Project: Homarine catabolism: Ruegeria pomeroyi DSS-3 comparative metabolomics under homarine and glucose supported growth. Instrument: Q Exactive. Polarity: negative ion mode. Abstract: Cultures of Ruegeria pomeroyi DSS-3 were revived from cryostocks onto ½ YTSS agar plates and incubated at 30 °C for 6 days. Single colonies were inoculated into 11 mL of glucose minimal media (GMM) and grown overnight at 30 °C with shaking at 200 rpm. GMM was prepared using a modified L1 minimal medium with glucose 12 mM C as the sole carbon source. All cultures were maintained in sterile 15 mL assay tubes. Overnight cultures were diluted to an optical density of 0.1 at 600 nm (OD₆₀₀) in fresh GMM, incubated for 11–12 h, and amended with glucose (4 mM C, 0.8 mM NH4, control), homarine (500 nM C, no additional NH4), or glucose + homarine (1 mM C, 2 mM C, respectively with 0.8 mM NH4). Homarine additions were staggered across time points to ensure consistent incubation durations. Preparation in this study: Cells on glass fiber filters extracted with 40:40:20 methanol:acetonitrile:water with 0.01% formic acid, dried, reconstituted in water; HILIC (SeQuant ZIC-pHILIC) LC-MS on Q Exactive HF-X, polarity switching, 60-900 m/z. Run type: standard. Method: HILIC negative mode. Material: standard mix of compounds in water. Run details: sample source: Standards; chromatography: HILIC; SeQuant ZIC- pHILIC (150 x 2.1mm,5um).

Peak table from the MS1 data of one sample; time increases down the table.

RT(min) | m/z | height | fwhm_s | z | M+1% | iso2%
19.30 | 219.0884 | 5.1e4 | 21 | - | - | -
19.30 | 103.0388 | 4.3e4 | 6 | - | - | -
19.30 | 160.0700 | 4.2e4 | 10 | - | - | -
19.31 | 61.0165 | 7.8e4 | 7 | - | - | -
19.31 | 241.0839 | 4.1e4 | 8 | - | - | -
19.31 | 222.9295 | 3.7e4 | 8 | - | - | -
19.33 | 213.0736 | 1.3e5 | 6 | - | - | -
19.33 | 148.0618 | 4.5e4 | 29 | - | - | -
19.34 | 97.0031 | 4.5e4 | 15 | - | - | -
19.36 | 100.9449 | 5.6e4 | 20 | - | - | -
19.36 | 141.0659 | 4.6e4 | 20 | - | - | -
19.36 | 194.9053 | 4.0e4 | 39 | - | - | -
19.38 | 203.0568 | 4.5e4 | 51 | - | - | -
19.38 | 122.0712 | 4.0e4 | 29 | - | - | -
19.39 | 143.1067 | 1.2e5 | 73 | - | - | -
19.39 | 76.0027 | 6.8e4 | 51 | - | - | -
19.39 | 116.9584 | 3.7e4 | 6 | - | - | -
19.41 | 61.0359 | 1.1e5 | 33 | - | - | -
19.41 | 246.9298 | 3.8e4 | 36 | - | - | -
19.42 | 199.0732 | 5.4e4 | 39 | - | - | -
19.42 | 199.0618 | 5.2e4 | 6 | - | - | -
19.42 | 123.0300 | 4.8e4 | 22 | - | - | -
19.42 | 217.0726 | 4.2e4 | 28 | - | - | -
19.42 | 229.0841 | 4.0e4 | 10 | - | - | -
19.44 | 96.9589 | 2.3e5 | 169 | - | - | -
19.45 | 61.0018 | 6.9e4 | 7 | - | - | -
19.45 | 115.0057 | 6.1e4 | 12 | - | - | -
19.45 | 158.0350 | 5.7e4 | 47 | - | - | -
19.45 | 188.0934 | 5.4e4 | 7 | - | - | -
19.45 | 149.0539 | 4.7e4 | 24 | - | - | -
19.45 | 137.0540 | 4.6e4 | 14 | - | - | -
19.45 | 61.0042 | 4.4e4 | 9 | - | - | -
19.45 | 94.0398 | 4.2e4 | 36 | - | - | -
19.45 | 182.0563 | 3.9e4 | 17 | - | - | -
19.47 | 173.9566 | 3.8e4 | 7 | - | - | -
19.48 | 123.0382 | 4.7e4 | 7 | - | - | -
19.50 | 61.0160 | 7.4e4 | 9 | - | - | -
19.50 | 61.0260 | 5.3e4 | 26 | - | - | -
19.50 | 61.0079 | 4.2e4 | 33 | - | - | -
19.52 | 226.8071 | 4.9e4 | 42 | - | - | -
